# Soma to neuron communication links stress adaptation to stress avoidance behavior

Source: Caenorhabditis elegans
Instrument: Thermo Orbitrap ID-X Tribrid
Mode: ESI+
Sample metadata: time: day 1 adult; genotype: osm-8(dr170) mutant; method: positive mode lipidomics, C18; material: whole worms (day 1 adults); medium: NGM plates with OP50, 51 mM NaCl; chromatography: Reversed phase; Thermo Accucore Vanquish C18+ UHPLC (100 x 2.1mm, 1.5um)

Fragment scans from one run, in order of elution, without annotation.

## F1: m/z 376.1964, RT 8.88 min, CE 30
[[88.112,1.00] [97.188,0.44] [173.388,0.46] [190.467,0.43] [357.810,0.55]]

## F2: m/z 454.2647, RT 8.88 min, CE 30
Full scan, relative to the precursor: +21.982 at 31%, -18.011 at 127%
[[56.481,0.77] [115.816,0.82] [191.545,1.00]]

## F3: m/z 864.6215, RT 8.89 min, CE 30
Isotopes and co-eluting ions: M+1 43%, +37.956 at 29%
[[91.906,0.05] [184.073,1.00] [283.676,0.06] [510.589,0.06]]

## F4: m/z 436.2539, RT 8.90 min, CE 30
[[149.024,1.00] [294.300,0.22] [295.993,0.27] [306.186,0.25]]

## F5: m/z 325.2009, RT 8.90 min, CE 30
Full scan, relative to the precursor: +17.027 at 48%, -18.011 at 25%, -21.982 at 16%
[[62.245,0.89] [68.848,0.99] [80.034,1.00] [87.241,0.96] [129.687,0.88] [239.892,0.79]]

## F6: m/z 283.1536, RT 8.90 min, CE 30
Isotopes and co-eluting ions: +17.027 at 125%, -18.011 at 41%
[[50.050,1.00] [204.574,0.97]]

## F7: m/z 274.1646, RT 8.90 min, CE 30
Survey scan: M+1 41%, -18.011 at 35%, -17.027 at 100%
[[145.930,0.55] [193.122,0.63] [211.134,0.54] [221.117,1.00] [239.128,0.95]]

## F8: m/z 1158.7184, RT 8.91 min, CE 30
[[123.117,0.53] [166.159,1.00] [216.123,0.78] [285.180,0.39] [367.258,0.28] [567.364,0.28] [631.468,0.36] [1002.103,0.27] [1140.732,0.88] [1141.238,0.91]]

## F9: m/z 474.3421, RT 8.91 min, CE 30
[[51.783,0.34] [51.828,0.40] [56.233,0.36] [88.112,1.00] [91.831,0.41] [100.461,0.33] [109.571,0.37] [135.575,0.36]]

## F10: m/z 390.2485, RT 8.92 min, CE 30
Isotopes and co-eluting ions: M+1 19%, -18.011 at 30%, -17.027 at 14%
[[71.085,0.12] [149.023,1.00] [278.900,0.11] [288.290,0.12]]

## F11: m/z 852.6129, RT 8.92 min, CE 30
[[146.981,0.45] [184.073,0.58] [185.076,0.05] [361.274,0.05] [489.235,0.05] [630.360,0.04] [669.485,1.00] [670.490,0.06] [793.479,0.16]]

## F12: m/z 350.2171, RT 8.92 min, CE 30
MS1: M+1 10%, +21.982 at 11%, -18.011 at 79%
[[98.394,1.00] [138.962,0.85] [158.678,0.81] [180.085,0.98] [191.681,0.82]]
